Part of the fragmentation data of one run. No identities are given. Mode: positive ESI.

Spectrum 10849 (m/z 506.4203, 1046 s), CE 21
peaks <- data.frame(mz = c(70.9948, 111.0864, 116.1071, 117.0573, 276.1233, 317.7311, 331.2786, 410.4184),
  intensity = c(660, 463, 1000, 479, 530, 585, 507, 504))

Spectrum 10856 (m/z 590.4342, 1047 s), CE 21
peaks <- data.frame(mz = c(73.9067, 97.9171, 98.9116, 102.1277, 120.0014, 139.0355, 169.1033, 246.2866, 304.2667, 306.2311, 348.9341, 590.4358),
  intensity = c(167, 191, 175, 1000, 160, 161, 160, 211, 207, 149, 177, 394))

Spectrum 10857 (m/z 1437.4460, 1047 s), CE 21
peaks <- data.frame(mz = c(256.2277, 344.7698, 467.0197, 625.0414, 782.9442, 791.5133, 1210.3649),
  intensity = c(688, 682, 790, 1000, 729, 749, 796))

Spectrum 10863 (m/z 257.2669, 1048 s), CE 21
peaks <- data.frame(mz = c(70.0413, 113.9273, 189.1931, 195.0127, 196.0053, 201.7596, 202.0899, 221.9224, 257.2668),
  intensity = c(10, 10, 9, 25, 14, 8, 17, 8, 1000))

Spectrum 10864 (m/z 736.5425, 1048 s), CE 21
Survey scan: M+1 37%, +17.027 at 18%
peaks <- data.frame(mz = c(88.8998, 180.0343, 303.3205, 495.2653, 551.3272, 607.3904, 649.3071, 663.4525, 736.5427),
  intensity = c(33, 26, 34, 84, 122, 109, 35, 108, 1000))

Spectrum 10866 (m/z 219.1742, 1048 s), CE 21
peaks <- data.frame(mz = c(57.9370, 164.9018, 177.0033, 177.0911, 178.0853, 203.0851, 219.1742),
  intensity = c(19, 19, 18, 23, 17, 110, 1000))

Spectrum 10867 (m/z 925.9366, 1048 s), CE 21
peaks <- data.frame(mz = c(104.8558, 115.9106, 126.1146, 133.9622, 135.1618, 272.7050, 273.9992, 301.1476, 346.8159, 351.3621, 389.0154, 674.4991, 811.8721, 837.7177, 876.1674, 893.1660),
  intensity = c(741, 767, 680, 753, 685, 756, 796, 718, 719, 768, 779, 1000, 825, 787, 872, 874))

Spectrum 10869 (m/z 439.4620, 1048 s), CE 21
peaks <- data.frame(mz = c(69.0970, 101.9823, 142.9829, 390.4532),
  intensity = c(840, 1000, 942, 914))

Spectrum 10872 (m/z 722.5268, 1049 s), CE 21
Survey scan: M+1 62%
peaks <- data.frame(mz = c(121.1365, 123.8615, 134.9698, 155.0743, 203.0854, 349.2250, 360.8745, 491.0129, 495.2649, 510.8436, 551.3277, 552.3341, 607.3901, 663.4531, 664.4551, 722.5264),
  intensity = c(24, 24, 26, 22, 125, 24, 23, 34, 115, 24, 232, 25, 300, 311, 37, 1000))

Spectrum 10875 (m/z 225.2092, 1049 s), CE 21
peaks <- data.frame(mz = c(88.1121, 100.1120, 102.1277, 143.1179),
  intensity = c(91, 709, 1000, 80))

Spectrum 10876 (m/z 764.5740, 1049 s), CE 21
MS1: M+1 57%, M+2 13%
peaks <- data.frame(mz = c(102.1277, 103.1311, 122.1479, 210.8033, 213.0539, 367.3950, 375.9627, 460.4818, 501.7063),
  intensity = c(1000, 328, 100, 96, 96, 104, 96, 113, 90))

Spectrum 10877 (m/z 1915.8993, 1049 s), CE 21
peaks <- data.frame(mz = c(199.4851, 199.5452, 291.8524, 330.1346, 331.7107, 350.8621, 408.1858, 409.0747, 708.3284, 1031.4967, 1147.1328),
  intensity = c(905, 1000, 872, 915, 982, 889, 851, 855, 812, 881, 814))

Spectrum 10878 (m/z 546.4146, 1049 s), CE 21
peaks <- data.frame(mz = c(65.9959, 82.9557, 146.1358, 156.1382, 157.0440, 411.8458),
  intensity = c(455, 497, 409, 1000, 426, 479))

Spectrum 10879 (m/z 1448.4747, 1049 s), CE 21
peaks <- data.frame(mz = c(165.1638, 183.9342, 506.0201, 1227.8586),
  intensity = c(839, 878, 997, 1000))

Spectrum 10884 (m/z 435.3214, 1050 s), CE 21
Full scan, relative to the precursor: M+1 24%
peaks <- data.frame(mz = c(61.0742, 64.9775, 144.9897, 195.8227, 254.9866, 373.8656, 399.8325, 435.3253),
  intensity = c(251, 279, 234, 266, 268, 261, 294, 1000))

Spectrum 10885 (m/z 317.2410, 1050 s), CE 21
peaks <- data.frame(mz = c(100.8992, 102.1277, 114.1545, 117.1582),
  intensity = c(64, 1000, 64, 69))

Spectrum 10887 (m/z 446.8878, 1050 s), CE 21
peaks <- data.frame(mz = c(87.0435, 105.0822, 149.0234, 174.9379, 286.9031, 316.1583),
  intensity = c(541, 553, 641, 1000, 606, 686))

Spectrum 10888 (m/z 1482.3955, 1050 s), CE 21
peaks <- data.frame(mz = c(195.9159, 264.2244, 379.0897, 381.9068, 460.5388, 777.8026, 987.1809),
  intensity = c(854, 874, 792, 927, 893, 852, 1000))

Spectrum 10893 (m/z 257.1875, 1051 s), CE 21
peaks <- data.frame(mz = c(84.0571, 100.1227, 168.8334, 171.1561, 194.0096, 195.0127, 196.0056, 203.0851, 257.1875),
  intensity = c(9, 8, 8, 8, 15, 26, 17, 40, 1000))

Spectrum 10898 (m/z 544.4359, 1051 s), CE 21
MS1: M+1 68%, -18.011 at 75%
peaks <- data.frame(mz = c(121.1574, 158.9645, 227.0827, 261.2276, 265.3282),
  intensity = c(598, 864, 1000, 670, 851))

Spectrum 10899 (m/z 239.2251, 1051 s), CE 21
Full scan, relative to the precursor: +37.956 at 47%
peaks <- data.frame(mz = c(54.9409, 88.0342, 102.1277, 226.2503),
  intensity = c(50, 52, 1000, 56))

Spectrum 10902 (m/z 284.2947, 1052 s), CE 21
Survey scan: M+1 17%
peaks <- data.frame(mz = c(284.0561, 284.2947),
  intensity = c(12, 1000))

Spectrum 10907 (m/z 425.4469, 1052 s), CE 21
peaks <- data.frame(mz = c(80.0500, 124.1335, 349.4282),
  intensity = c(1000, 983, 877))

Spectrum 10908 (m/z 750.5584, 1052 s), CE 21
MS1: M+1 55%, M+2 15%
peaks <- data.frame(mz = c(88.1122, 89.1155, 152.1168, 261.9340, 261.9536, 610.7311, 733.6589),
  intensity = c(1000, 493, 222, 224, 227, 233, 239))

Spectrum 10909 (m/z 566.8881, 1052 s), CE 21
peaks <- data.frame(mz = c(64.9773, 115.9401, 120.9681, 202.0654, 230.1685, 260.0427, 279.8360, 282.2793, 283.2823, 300.3081, 309.3277, 310.3104, 311.3135, 327.3360, 328.3396, 329.3031, 409.2876, 489.8269),
  intensity = c(379, 319, 309, 551, 319, 324, 330, 456, 1000, 495, 639, 564, 597, 451, 599, 331, 407, 330))

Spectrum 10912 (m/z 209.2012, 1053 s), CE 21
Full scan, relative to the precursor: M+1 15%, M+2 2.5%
peaks <- data.frame(mz = c(127.1229, 149.0233, 167.0338, 209.2010),
  intensity = c(6, 44, 7, 1000))

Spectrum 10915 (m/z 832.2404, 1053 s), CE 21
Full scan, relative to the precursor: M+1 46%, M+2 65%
peaks <- data.frame(mz = c(170.1540, 172.8707, 247.8138, 281.0511, 299.0620, 305.8036, 312.7584, 355.0705, 356.0714, 623.4846, 741.6597, 784.5116),
  intensity = c(433, 265, 226, 297, 343, 263, 254, 1000, 627, 259, 239, 259))

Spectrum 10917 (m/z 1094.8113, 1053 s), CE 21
peaks <- data.frame(mz = c(151.9630, 261.7527, 487.5157, 510.4350),
  intensity = c(959, 805, 1000, 888))

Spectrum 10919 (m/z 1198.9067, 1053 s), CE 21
peaks <- data.frame(mz = c(316.9791, 414.2069, 453.0786, 546.0264, 560.3212, 823.0638, 1105.8019, 1122.7616, 1183.8577),
  intensity = c(563, 728, 667, 766, 625, 768, 681, 787, 1000))

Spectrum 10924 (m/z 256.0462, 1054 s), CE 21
peaks <- data.frame(mz = c(125.1072, 157.0794, 194.0092, 256.0460),
  intensity = c(80, 82, 590, 1000))

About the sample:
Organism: Homo sapiens; human cytomegalovirus
Mass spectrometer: Thermo Orbitrap Exploris 240
Preparation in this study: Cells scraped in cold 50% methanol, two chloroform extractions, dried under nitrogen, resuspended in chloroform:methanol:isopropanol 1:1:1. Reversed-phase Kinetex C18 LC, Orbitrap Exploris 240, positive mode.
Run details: strain: primary human foreskin fibroblasts (HFF); time: 72 hours post infection; method: positive mode, reversed phase C18; material: cultured primary fibroblast cells; treatment: HCMV infection with vehicle (water)
Title: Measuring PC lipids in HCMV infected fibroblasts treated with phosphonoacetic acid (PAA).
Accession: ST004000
